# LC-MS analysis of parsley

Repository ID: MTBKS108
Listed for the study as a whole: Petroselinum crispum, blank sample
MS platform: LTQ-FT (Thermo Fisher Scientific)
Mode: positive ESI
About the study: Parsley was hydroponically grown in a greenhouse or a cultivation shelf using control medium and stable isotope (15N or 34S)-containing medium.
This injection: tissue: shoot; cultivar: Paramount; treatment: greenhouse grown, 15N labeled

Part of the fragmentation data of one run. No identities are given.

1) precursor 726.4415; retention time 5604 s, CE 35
#1 [247.135:30]
#2 [531.438:100]
#3 [539.245:39]
#4 [544.473:40]
#5 [549.532:48]
#6 [639.691:29]
#7 [668.452:43]
#8 [674.928:48]
#9 [710.602:53]
#10 [711.505:72]

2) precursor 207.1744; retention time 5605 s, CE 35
#1 [95.056:7]
#2 [119.006:7]
#3 [123.086:46]
#4 [133.126:28]
#5 [146.996:16]
#6 [149.076:11]
#7 [150.965:32]
#8 [161.051:9]
#9 [165.047:6]
#10 [189.097:100]

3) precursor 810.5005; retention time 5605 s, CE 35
#1 [247.156:26]
#2 [615.406:26]
#3 [617.341:23]
#4 [640.394:24]
#5 [720.880:23]
#6 [750.461:24]
#7 [752.413:24]
#8 [792.010:60]
#9 [792.986:100]
#10 [793.726:22]

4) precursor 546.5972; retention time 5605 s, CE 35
#1 [296.323:100]
#2 [297.354:9]
#3 [511.057:5]
#4 [528.549:13]
#5 [529.336:14]

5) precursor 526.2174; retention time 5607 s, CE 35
#1 [313.154:11]
#2 [326.254:14]
#3 [395.404:12]
#4 [468.267:17]
#5 [480.462:18]
#6 [489.472:11]
#7 [495.394:22]
#8 [507.464:39]
#9 [508.406:22]
#10 [509.326:100]

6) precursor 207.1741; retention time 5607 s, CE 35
#1 [95.030:5]
#2 [119.068:8]
#3 [123.037:41]
#4 [133.089:28]
#5 [145.116:5]
#6 [147.062:15]
#7 [149.072:12]
#8 [151.047:28]
#9 [161.058:12]
#10 [189.096:100]

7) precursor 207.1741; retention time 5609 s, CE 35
#1 [95.072:5]
#2 [108.945:5]
#3 [119.028:7]
#4 [122.952:43]
#5 [133.083:30]
#6 [147.105:15]
#7 [149.035:11]
#8 [151.001:25]
#9 [161.046:12]
#10 [189.136:100]

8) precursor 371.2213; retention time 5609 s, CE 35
#1 [177.075:11]
#2 [239.087:13]
#3 [255.191:12]
#4 [271.169:10]
#5 [283.145:10]
#6 [293.012:11]
#7 [311.253:14]
#8 [325.177:10]
#9 [353.074:100]
#10 [355.125:22]

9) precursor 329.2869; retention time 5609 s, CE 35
#1 [182.832:5]
#2 [197.021:5]
#3 [215.236:4]
#4 [251.073:7]
#5 [253.003:15]
#6 [255.048:8]
#7 [293.290:4]
#8 [297.193:5]
#9 [311.232:100]

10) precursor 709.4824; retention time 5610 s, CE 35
#1 [589.394:6]
#2 [597.603:100]
#3 [649.392:6]
#4 [691.219:5]

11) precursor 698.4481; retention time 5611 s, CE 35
#1 [253.270:12]
#2 [501.275:100]
#3 [600.659:21]
#4 [603.182:14]
#5 [638.420:26]
#6 [645.467:55]
#7 [662.386:30]
#8 [663.265:16]
#9 [679.556:23]
#10 [680.421:23]

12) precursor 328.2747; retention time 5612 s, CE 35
#1 [250.275:6]
#2 [297.185:4]
#3 [310.245:100]

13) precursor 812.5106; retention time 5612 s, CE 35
#1 [354.264:38]
#2 [462.455:26]
#3 [505.800:30]
#4 [521.534:31]
#5 [668.403:31]
#6 [669.361:65]
#7 [723.177:26]
#8 [748.217:28]
#9 [794.452:64]
#10 [795.444:100]

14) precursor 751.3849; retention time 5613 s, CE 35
#1 [571.464:20]
#2 [589.297:100]

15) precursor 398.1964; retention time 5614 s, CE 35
#1 [135.112:22]
#2 [221.090:22]
#3 [233.286:15]
#4 [247.071:31]
#5 [321.096:16]
#6 [363.309:19]
#7 [370.323:14]
#8 [379.236:32]
#9 [380.286:100]
#10 [381.227:62]

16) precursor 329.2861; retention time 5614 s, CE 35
#1 [133.070:5]
#2 [137.029:6]
#3 [183.027:4]
#4 [197.075:5]
#5 [251.053:7]
#6 [253.001:19]
#7 [255.059:12]
#8 [282.945:9]
#9 [311.130:100]
#10 [311.814:5]

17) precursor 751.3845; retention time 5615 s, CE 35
#1 [571.404:20]
#2 [589.303:100]

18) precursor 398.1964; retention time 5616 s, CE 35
#1 [135.055:44]
#2 [220.891:26]
#3 [266.282:18]
#4 [269.016:13]
#5 [310.067:13]
#6 [340.329:31]
#7 [362.374:20]
#8 [367.259:13]
#9 [380.109:99]
#10 [381.132:100]

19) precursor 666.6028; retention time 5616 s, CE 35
#1 [287.174:29]
#2 [483.356:21]
#3 [493.136:33]
#4 [494.346:52]
#5 [550.622:21]
#6 [592.463:27]
#7 [606.540:33]
#8 [608.603:21]
#9 [648.406:100]
#10 [649.402:74]

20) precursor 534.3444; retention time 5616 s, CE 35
#1 [296.250:100]
#2 [309.823:31]
#3 [406.340:37]
#4 [473.947:71]
#5 [476.285:32]
#6 [499.227:50]
#7 [504.506:29]
#8 [515.468:41]
#9 [516.240:99]
#10 [517.688:45]

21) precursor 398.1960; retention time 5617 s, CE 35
#1 [135.029:27]
#2 [136.118:17]
#3 [151.852:15]
#4 [220.943:16]
#5 [230.900:14]
#6 [252.213:17]
#7 [298.945:17]
#8 [380.428:100]
#9 [381.344:72]
#10 [389.195:17]

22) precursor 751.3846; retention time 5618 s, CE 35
#1 [571.443:17]
#2 [589.271:100]

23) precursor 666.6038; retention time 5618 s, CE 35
#1 [219.272:43]
#2 [293.126:60]
#3 [494.426:87]
#4 [508.417:47]
#5 [590.329:57]
#6 [630.541:78]
#7 [631.454:49]
#8 [635.196:100]
#9 [648.192:75]
#10 [648.851:79]

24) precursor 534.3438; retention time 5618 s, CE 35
#1 [284.194:16]
#2 [329.395:9]
#3 [333.230:8]
#4 [378.279:11]
#5 [400.189:14]
#6 [416.385:14]
#7 [421.971:24]
#8 [516.165:100]
#9 [517.256:26]
#10 [519.259:10]

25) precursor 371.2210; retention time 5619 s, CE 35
#1 [133.060:14]
#2 [197.128:6]
#3 [253.105:5]
#4 [255.202:6]
#5 [295.282:8]
#6 [325.089:6]
#7 [327.245:19]
#8 [352.349:18]
#9 [353.249:100]
#10 [355.093:33]

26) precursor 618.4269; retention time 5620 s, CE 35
#1 [247.272:19]
#2 [364.406:23]
#3 [365.382:23]
#4 [383.426:30]
#5 [414.231:40]
#6 [486.337:23]
#7 [565.544:24]
#8 [582.454:80]
#9 [599.614:24]
#10 [600.456:100]

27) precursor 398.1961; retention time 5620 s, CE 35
#1 [209.185:15]
#2 [239.001:17]
#3 [267.229:32]
#4 [268.978:10]
#5 [272.325:11]
#6 [341.088:20]
#7 [352.934:18]
#8 [363.317:19]
#9 [367.185:28]
#10 [381.419:100]

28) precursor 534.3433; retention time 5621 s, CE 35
#1 [284.336:13]
#2 [296.292:12]
#3 [310.382:11]
#4 [403.356:17]
#5 [432.403:12]
#6 [476.441:31]
#7 [490.161:20]
#8 [497.349:9]
#9 [498.350:14]
#10 [516.377:100]

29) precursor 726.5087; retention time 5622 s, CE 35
#1 [497.156:16]
#2 [520.267:17]
#3 [529.428:20]
#4 [544.419:17]
#5 [597.480:100]
#6 [673.397:24]
#7 [691.353:18]
#8 [694.202:23]
#9 [708.660:51]
#10 [709.355:83]

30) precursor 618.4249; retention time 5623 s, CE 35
#1 [221.004:19]
#2 [228.072:19]
#3 [263.257:19]
#4 [294.806:20]
#5 [360.237:20]
#6 [490.257:35]
#7 [567.436:29]
#8 [582.368:83]
#9 [600.207:100]
#10 [600.852:45]

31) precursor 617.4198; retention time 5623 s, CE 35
#1 [263.331:10]
#2 [309.345:9]
#3 [377.432:9]
#4 [431.212:13]
#5 [525.448:12]
#6 [557.590:8]
#7 [559.400:9]
#8 [581.562:9]
#9 [585.384:8]
#10 [599.416:100]

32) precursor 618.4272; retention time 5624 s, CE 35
#1 [233.085:21]
#2 [237.131:20]
#3 [247.214:29]
#4 [255.062:18]
#5 [275.006:18]
#6 [337.350:24]
#7 [564.418:32]
#8 [582.386:61]
#9 [585.356:18]
#10 [600.400:100]

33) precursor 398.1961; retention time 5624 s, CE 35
#1 [180.978:14]
#2 [195.221:13]
#3 [251.126:17]
#4 [255.093:13]
#5 [267.149:35]
#6 [313.206:13]
#7 [325.060:12]
#8 [363.363:16]
#9 [381.183:100]
#10 [382.059:36]

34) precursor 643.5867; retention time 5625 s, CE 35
#1 [461.052:42]
#2 [511.300:72]
#3 [522.574:45]
#4 [545.843:50]
#5 [555.485:62]
#6 [583.247:61]
#7 [593.229:72]
#8 [599.348:43]
#9 [607.448:40]
#10 [625.174:100]

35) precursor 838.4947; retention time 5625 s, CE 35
#1 [369.222:45]
#2 [382.248:73]
#3 [407.275:77]
#4 [523.113:76]
#5 [569.776:41]
#6 [592.479:83]
#7 [641.227:62]
#8 [759.753:40]
#9 [807.641:47]
#10 [820.688:100]

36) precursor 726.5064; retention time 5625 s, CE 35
#1 [419.452:17]
#2 [452.351:16]
#3 [528.367:16]
#4 [529.225:18]
#5 [597.536:94]
#6 [606.668:14]
#7 [647.355:21]
#8 [676.736:18]
#9 [708.174:46]
#10 [708.992:100]

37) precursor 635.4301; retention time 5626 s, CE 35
#1 [489.096:29]
#2 [493.214:25]
#3 [547.493:100]
#4 [575.376:79]
#5 [577.478:74]
#6 [591.152:61]
#7 [599.530:30]
#8 [603.466:52]
#9 [616.958:30]
#10 [617.698:66]

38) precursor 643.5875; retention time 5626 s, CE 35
#1 [409.877:33]
#2 [423.483:29]
#3 [425.228:34]
#4 [597.367:68]
#5 [600.597:28]
#6 [607.431:64]
#7 [608.855:40]
#8 [611.102:29]
#9 [625.163:97]
#10 [626.245:100]

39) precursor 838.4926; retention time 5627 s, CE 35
#1 [408.375:72]
#2 [595.213:43]
#3 [596.224:42]
#4 [632.329:37]
#5 [641.404:61]
#6 [669.201:36]
#7 [708.924:56]
#8 [750.496:46]
#9 [796.058:37]
#10 [802.967:100]

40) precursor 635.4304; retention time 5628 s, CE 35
#1 [261.081:24]
#2 [403.345:24]
#3 [461.263:23]
#4 [505.402:23]
#5 [519.376:25]
#6 [575.567:49]
#7 [577.195:33]
#8 [599.284:33]
#9 [617.580:100]
#10 [618.349:28]

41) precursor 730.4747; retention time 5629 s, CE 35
#1 [336.970:7]
#2 [501.293:40]
#3 [533.379:88]
#4 [626.850:12]
#5 [663.241:7]
#6 [670.350:10]
#7 [677.458:100]
#8 [694.399:14]
#9 [695.059:30]
#10 [711.517:13]

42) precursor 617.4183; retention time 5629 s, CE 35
#1 [311.373:7]
#2 [321.028:7]
#3 [377.252:9]
#4 [393.221:7]
#5 [409.071:12]
#6 [427.209:7]
#7 [431.374:10]
#8 [543.547:10]
#9 [557.494:8]
#10 [599.391:100]

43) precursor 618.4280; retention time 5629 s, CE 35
#1 [267.272:25]
#2 [271.338:19]
#3 [361.298:24]
#4 [413.192:22]
#5 [415.299:27]
#6 [491.232:23]
#7 [559.435:33]
#8 [582.906:32]
#9 [583.573:67]
#10 [601.368:100]

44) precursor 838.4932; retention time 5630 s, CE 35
#1 [240.958:50]
#2 [293.156:73]
#3 [516.211:100]
#4 [529.285:58]
#5 [562.893:52]
#6 [604.089:59]
#7 [641.379:85]
#8 [662.105:93]
#9 [673.007:55]
#10 [705.617:42]

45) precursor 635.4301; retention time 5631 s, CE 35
#1 [299.357:13]
#2 [309.289:12]
#3 [417.250:13]
#4 [493.249:12]
#5 [561.323:23]
#6 [575.538:17]
#7 [577.539:27]
#8 [589.409:14]
#9 [617.393:100]
#10 [618.422:21]

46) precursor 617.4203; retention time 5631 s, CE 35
#1 [235.093:13]
#2 [285.290:13]
#3 [364.365:17]
#4 [427.304:10]
#5 [431.403:40]
#6 [529.081:13]
#7 [559.632:20]
#8 [573.446:11]
#9 [581.375:27]
#10 [599.518:100]

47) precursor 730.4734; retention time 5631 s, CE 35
#1 [475.533:16]
#2 [483.386:13]
#3 [501.359:44]
#4 [533.450:80]
#5 [645.358:17]
#6 [671.886:7]
#7 [677.370:100]
#8 [694.971:34]
#9 [711.909:10]
#10 [713.164:19]

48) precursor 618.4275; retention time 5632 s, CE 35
#1 [260.926:21]
#2 [283.257:15]
#3 [299.017:18]
#4 [431.216:17]
#5 [489.262:27]
#6 [559.675:31]
#7 [561.320:21]
#8 [583.311:99]
#9 [600.789:16]
#10 [601.518:100]

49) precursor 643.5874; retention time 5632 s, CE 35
#1 [313.183:49]
#2 [370.406:38]
#3 [401.312:42]
#4 [497.567:48]
#5 [525.654:57]
#6 [569.325:69]
#7 [585.404:89]
#8 [608.472:71]
#9 [615.454:54]
#10 [625.613:100]

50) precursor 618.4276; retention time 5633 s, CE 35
#1 [222.942:19]
#2 [233.179:20]
#3 [255.072:21]
#4 [348.363:19]
#5 [411.327:20]
#6 [461.447:20]
#7 [490.822:24]
#8 [559.370:20]
#9 [583.449:100]
#10 [601.456:91]

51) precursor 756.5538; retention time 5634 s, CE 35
#1 [308.945:45]
#2 [322.953:53]
#3 [327.164:51]
#4 [379.087:43]
#5 [500.518:46]
#6 [508.867:41]
#7 [525.451:53]
#8 [696.409:55]
#9 [703.109:71]
#10 [738.443:100]

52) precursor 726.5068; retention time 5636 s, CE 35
#1 [345.713:11]
#2 [501.218:9]
#3 [596.156:11]
#4 [597.487:100]
#5 [641.882:8]
#6 [647.366:16]
#7 [690.170:10]
#8 [691.196:13]
#9 [708.105:33]
#10 [709.142:32]

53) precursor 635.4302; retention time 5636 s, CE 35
#1 [369.119:35]
#2 [452.326:54]
#3 [478.210:56]
#4 [569.978:45]
#5 [574.218:33]
#6 [576.367:70]
#7 [601.034:72]
#8 [605.396:51]
#9 [618.358:100]
#10 [619.299:48]

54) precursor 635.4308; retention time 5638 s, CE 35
#1 [207.224:17]
#2 [313.334:18]
#3 [373.263:14]
#4 [516.524:15]
#5 [549.481:20]
#6 [573.070:21]
#7 [576.517:29]
#8 [590.346:19]
#9 [618.145:100]
#10 [619.254:34]

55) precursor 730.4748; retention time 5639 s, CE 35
#1 [439.296:56]
#2 [501.368:41]
#3 [502.313:94]
#4 [534.381:93]
#5 [543.311:28]
#6 [619.559:82]
#7 [646.404:40]
#8 [678.438:100]
#9 [695.524:63]
#10 [696.363:38]

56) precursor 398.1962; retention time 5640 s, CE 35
#1 [135.140:37]
#2 [210.076:17]
#3 [246.022:17]
#4 [247.091:40]
#5 [263.057:17]
#6 [285.281:26]
#7 [312.374:20]
#8 [370.136:23]
#9 [379.446:46]
#10 [380.301:100]

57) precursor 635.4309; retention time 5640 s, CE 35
#1 [295.326:27]
#2 [340.374:35]
#3 [450.506:38]
#4 [453.421:26]
#5 [464.660:21]
#6 [559.073:40]
#7 [562.409:29]
#8 [576.683:28]
#9 [618.354:100]
#10 [619.208:38]

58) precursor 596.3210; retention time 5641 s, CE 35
#1 [449.460:36]
#2 [463.811:40]
#3 [508.658:34]
#4 [519.260:44]
#5 [536.921:55]
#6 [550.667:43]
#7 [559.364:33]
#8 [561.067:55]
#9 [578.018:100]
#10 [579.206:49]

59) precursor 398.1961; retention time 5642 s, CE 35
#1 [134.981:31]
#2 [183.922:15]
#3 [281.298:26]
#4 [324.714:37]
#5 [352.371:26]
#6 [357.166:19]
#7 [367.413:15]
#8 [379.388:15]
#9 [380.333:100]
#10 [381.297:16]

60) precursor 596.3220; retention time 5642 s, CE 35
#1 [301.205:38]
#2 [422.146:32]
#3 [425.489:29]
#4 [436.258:28]
#5 [461.872:27]
#6 [464.258:58]
#7 [511.574:29]
#8 [560.164:19]
#9 [578.236:100]
#10 [579.342:64]
